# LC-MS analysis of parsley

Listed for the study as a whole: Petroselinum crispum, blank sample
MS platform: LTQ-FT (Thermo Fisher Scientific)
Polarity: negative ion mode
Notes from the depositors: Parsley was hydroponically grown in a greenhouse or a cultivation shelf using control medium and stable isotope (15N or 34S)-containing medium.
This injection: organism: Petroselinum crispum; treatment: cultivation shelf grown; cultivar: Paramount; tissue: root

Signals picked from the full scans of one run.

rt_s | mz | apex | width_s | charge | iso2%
3231 | 1124.133 | 2.5e4 | 27 | - | -
3231 | 750.213 | 2.3e4 | 33 | - | -
3231 | 563.836 | 2.2e4 | 27 | - | -
3231 | 604.774 | 1.8e4 | 16 | - | -
3231 | 1122.368 | 1.7e4 | 30 | - | -
3231 | 560.761 | 1.5e4 | 22 | - | -
3231 | 517.973 | 1.4e4 | 32 | - | -
3235 | 679.301 | 8.2e4 | 18 | - | -
3235 | 579.229 | 7.8e4 | 22 | 1 | -
3235 | 961.385 | 5.2e4 | 12 | - | -
3235 | 423.093 | 2.0e4 | 27 | - | -
3235 | 735.306 | 1.8e4 | 38 | - | -
3235 | 883.333 | 1.7e4 | 37 | - | -
3235 | 562.077 | 1.5e4 | 21 | - | -
3235 | 750.202 | 1.4e4 | 43 | - | -
3235 | 967.450 | 1.2e4 | 38 | - | -
3239 | 707.348 | 9.5e4 | 33 | - | -
3239 | 875.276 | 5.4e4 | 24 | 1 | -
3239 | 935.297 | 3.2e4 | 38 | - | -
3239 | 781.307 | 2.2e4 | 39 | - | -
3245 | 555.244 | 5.8e4 | 18 | - | -
3245 | 669.214 | 2.8e4 | 30 | 1 | -
3245 | 847.286 | 2.4e4 | 18 | - | -
3251 | 837.260 | 1.0e5 | 22 | 1 | -
3251 | 577.284 | 5.0e4 | 38 | 1 | -
3258 | 649.271 | 8.9e4 | 20 | 1 | -
3258 | 663.155 | 4.1e4 | 14 | - | -
3258 | 499.217 | 2.6e4 | 20 | - | -
3258 | 1069.368 | 1.4e4 | 42 | - | -
3258 | 575.269 | 1.2e4 | 19 | - | -
3258 | 605.278 | 9.3e3 | 30 | - | -
3261 | 325.075 | 4.4e4 | 37 | 1 | -
3261 | 701.277 | 2.8e4 | 26 | 1 | -
3261 | 369.065 | 2.3e4 | 32 | - | -
3266 | 849.297 | 1.8e4 | 26 | - | -
3266 | 689.193 | 1.5e4 | 19 | - | -
3266 | 738.250 | 1.5e4 | 25 | - | -
3266 | 905.283 | 1.2e4 | 32 | - | -
3271 | 861.259 | 9.2e4 | 25 | 1 | -
3271 | 872.323 | 1.5e4 | 69 | 1 | -
3277 | 869.306 | 9.5e4 | 46 | 1 | -
3277 | 772.297 | 8.6e4 | 22 | 1 | -
3277 | 865.291 | 4.0e4 | 42 | 1 | -
3277 | 1115.377 | 2.7e4 | 22 | 1 | -
3277 | 661.267 | 6.7e3 | 48 | - | -
3282 | 565.171 | 5.0e4 | 22 | - | -
3282 | 412.107 | 2.8e4 | 43 | 1 | -
3282 | 580.234 | 2.4e4 | 32 | - | -
3282 | 597.260 | 1.4e4 | 32 | - | -
3287 | 812.284 | 8.2e4 | 27 | 1 | -
3287 | 962.253 | 9.2e3 | 48 | - | -
3293 | 814.299 | 5.5e4 | 43 | 1 | 17
3293 | 728.317 | 3.5e4 | 26 | - | -
3299 | 855.326 | 5.7e4 | 21 | 1 | -
3299 | 520.249 | 4.6e4 | 21 | - | -
3299 | 919.301 | 3.5e4 | 32 | - | -
3299 | 560.328 | 6.5e3 | 77 | - | -
3304 | 1003.248 | 9.8e4 | 21 | - | -
3304 | 731.182 | 1.9e4 | 21 | - | -
3304 | 562.078 | 7.9e3 | 66 | - | -
3304 | 967.428 | 7.0e3 | 79 | - | -
3304 | 225.061 | 6.6e3 | 285 | - | -
3309 | 577.285 | 3.0e4 | 25 | - | -
3314 | 708.290 | 4.1e4 | 35 | 1 | -
3314 | 712.276 | 1.8e4 | 20 | - | -
3314 | 445.081 | 1.8e4 | 28 | - | -
3314 | 715.267 | 1.6e4 | 51 | - | -
3314 | 485.240 | 1.4e4 | 35 | - | -
3314 | 691.186 | 1.3e4 | 16 | - | -
3314 | 442.081 | 1.1e4 | 24 | - | -
3314 | 750.214 | 8.8e3 | 60 | - | -
3314 | 738.260 | 7.9e3 | 44 | - | -
3320 | 609.265 | 2.8e4 | 23 | 1 | -
3320 | 631.224 | 2.5e4 | 15 | - | -
3325 | 829.217 | 5.1e4 | 23 | - | -
3325 | 902.330 | 9.7e3 | 62 | - | -
3325 | 610.152 | 7.6e3 | 141 | - | -
3328 | 245.082 | 1.2e4 | 16 | - | -
3328 | 633.207 | 9.7e3 | 55 | - | -
3328 | 520.717 | 6.5e3 | 31 | - | -
3332 | 515.287 | 6.0e4 | 20 | 1 | -
3332 | 706.275 | 4.9e4 | 19 | 1 | -
3335 | 669.217 | 3.0e4 | 24 | 1 | -
3335 | 873.302 | 1.3e4 | 26 | 1 | -
3339 | 648.297 | 4.2e4 | 17 | 1 | -
3339 | 736.236 | 2.9e4 | 21 | 1 | -
3339 | 739.290 | 2.1e4 | 32 | - | -
3339 | 550.176 | 1.1e4 | 23 | - | -
3339 | 1002.330 | 8.6e3 | 29 | - | -
3344 | 661.272 | 1.9e4 | 22 | - | -
3344 | 901.346 | 9.9e3 | 43 | - | -
3344 | 794.270 | 8.6e3 | 44 | - | -
3349 | 489.270 | 3.3e4 | 24 | - | -
3349 | 487.254 | 2.8e4 | 24 | 1 | -
3349 | 671.401 | 1.3e4 | 24 | - | -
3349 | 795.281 | 9.5e3 | 29 | - | -
3349 | 447.250 | 9.2e3 | 81 | - | -
3349 | 1127.653 | 8.0e3 | 55 | - | -
3354 | 694.313 | 5.3e4 | 20 | 1 | -
3354 | 813.290 | 1.0e4 | 38 | - | -
3359 | 683.243 | 5.1e4 | 24 | 1 | -
3359 | 662.285 | 4.9e4 | 29 | 1 | 10
3359 | 582.248 | 3.8e4 | 24 | 1 | -
3359 | 889.285 | 6.4e3 | 38 | - | -
3364 | 615.171 | 8.9e4 | 24 | 1 | -
3364 | 641.244 | 2.6e4 | 19 | - | -
3364 | 580.232 | 2.3e4 | 29 | 1 | -
3364 | 788.291 | 2.2e4 | 29 | - | -
3364 | 578.215 | 1.6e4 | 24 | - | -
3364 | 748.649 | 8.0e3 | 216 | - | -
3364 | 1124.121 | 6.4e3 | 33 | - | -
3368 | 967.443 | 8.8e3 | 54 | - | -
3368 | 598.244 | 8.8e3 | 38 | - | -
3373 | 515.287 | 7.3e4 | 19 | - | -
3373 | 499.218 | 2.4e4 | 19 | - | -
3373 | 403.197 | 2.0e4 | 19 | - | -
3373 | 357.191 | 1.9e4 | 19 | - | -
3373 | 401.181 | 1.4e4 | 22 | - | -
3373 | 869.312 | 7.5e3 | 46 | - | -
3378 | 651.155 | 4.5e4 | 27 | 1 | -
3378 | 229.087 | 1.9e4 | 17 | - | -
3378 | 477.140 | 1.9e4 | 17 | - | -
3378 | 615.268 | 1.2e4 | 14 | - | -
3378 | 1120.626 | 8.5e3 | 76 | - | -
3378 | 1149.355 | 7.2e3 | 41 | - | -
3382 | 577.284 | 3.1e4 | 22 | - | -
3382 | 815.231 | 1.6e4 | 22 | - | -
3382 | 739.258 | 1.2e4 | 17 | - | -
3386 | 720.291 | 3.2e4 | 27 | - | -
3386 | 555.114 | 2.1e4 | 27 | - | -
3386 | 883.318 | 1.6e4 | 13 | - | -
3386 | 792.255 | 1.2e4 | 22 | - | -
3386 | 557.130 | 1.2e4 | 22 | - | -
3390 | 1067.353 | 2.5e4 | 36 | 1 | 29
3390 | 771.285 | 2.1e4 | 22 | - | -
3390 | 708.290 | 1.5e4 | 36 | - | -
3395 | 755.260 | 1.8e4 | 65 | - | -
3395 | 387.114 | 8.8e3 | 413 | - | -
3395 | 1127.636 | 6.7e3 | 32 | - | -
3400 | 826.298 | 1.7e4 | 28 | 1 | -
3400 | 755.253 | 1.5e4 | 47 | - | -
3400 | 834.232 | 6.5e3 | 59 | - | -
3404 | 756.263 | 6.6e4 | 28 | 1 | 15
3404 | 1084.529 | 2.4e4 | 14 | - | -
3404 | 607.213 | 2.1e4 | 52 | 1 | -
3404 | 561.197 | 8.8e3 | 96 | - | -
3404 | 563.840 | 8.0e3 | 163 | - | -
3404 | 560.324 | 7.8e3 | 71 | - | -
3409 | 614.276 | 2.2e4 | 34 | 1 | -
3414 | 671.342 | 3.0e4 | 15 | - | -
3418 | 694.312 | 8.2e4 | 21 | 1 | -
3418 | 415.179 | 6.0e4 | 26 | - | -
3418 | 557.260 | 3.8e4 | 21 | 1 | -
3418 | 432.075 | 1.0e4 | 21 | - | -
3424 | 927.274 | 1.6e4 | 49 | 1 | -
3429 | 722.309 | 4.7e4 | 15 | - | -
3429 | 643.259 | 2.5e4 | 49 | - | -
3429 | 772.295 | 1.9e4 | 25 | - | -
3429 | 757.398 | 1.8e4 | 21 | - | -
3435 | 724.274 | 8.3e4 | 20 | 1 | -
3435 | 565.171 | 5.5e4 | 32 | 1 | -
3435 | 697.285 | 1.9e4 | 20 | - | -
3435 | 281.051 | 9.2e3 | 26 | - | -
3439 | 770.279 | 5.4e4 | 81 | 1 | -
3439 | 238.052 | 1.1e4 | 24 | - | -
3439 | 967.425 | 7.5e3 | 25 | - | -
3444 | 579.149 | 1.3e4 | 24 | 1 | -
3450 | 883.192 | 4.6e4 | 19 | - | -
3450 | 579.301 | 2.9e4 | 19 | 1 | -
3450 | 531.081 | 2.6e4 | 34 | - | -
3450 | 487.254 | 2.4e4 | 33 | 1 | -
3450 | 441.249 | 7.2e3 | 19 | - | -
3450 | 1120.618 | 7.0e3 | 62 | - | -
3450 | 477.112 | 6.9e3 | 19 | - | -
3454 | 648.295 | 5.4e4 | 19 | 1 | -
3454 | 855.234 | 2.4e4 | 24 | - | -
3454 | 839.197 | 1.4e4 | 24 | - | -
3454 | 562.077 | 6.7e3 | 62 | - | -
3454 | 1127.663 | 6.2e3 | 30 | - | -
3459 | 710.307 | 5.1e4 | 22 | 1 | -
3459 | 862.164 | 2.7e4 | 30 | - | -
3459 | 646.281 | 2.4e4 | 19 | - | -
3459 | 834.251 | 1.8e4 | 35 | - | -
3459 | 843.108 | 1.4e4 | 35 | - | -
3459 | 859.243 | 1.4e4 | 22 | - | -
3459 | 517.721 | 1.2e4 | 219 | - | -
3459 | 612.650 | 1.0e4 | 105 | - | -
3459 | 1122.359 | 7.2e3 | 68 | - | -
3464 | 564.238 | 3.9e4 | 17 | - | -
3464 | 1124.133 | 6.3e3 | 95 | - | -
3468 | 722.308 | 4.2e4 | 21 | 1 | -
3468 | 577.285 | 2.4e4 | 26 | - | -
3468 | 694.263 | 2.2e4 | 21 | - | -
3471 | 349.093 | 2.7e4 | 22 | - | -
3471 | 817.255 | 2.5e4 | 16 | 1 | -
3475 | 437.072 | 1.7e4 | 22 | - | -
3475 | 247.137 | 6.2e3 | 64 | - | -
3480 | 596.265 | 6.7e4 | 23 | 1 | -
3480 | 925.477 | 6.4e4 | 20 | - | -
3480 | 407.134 | 3.3e4 | 20 | - | -
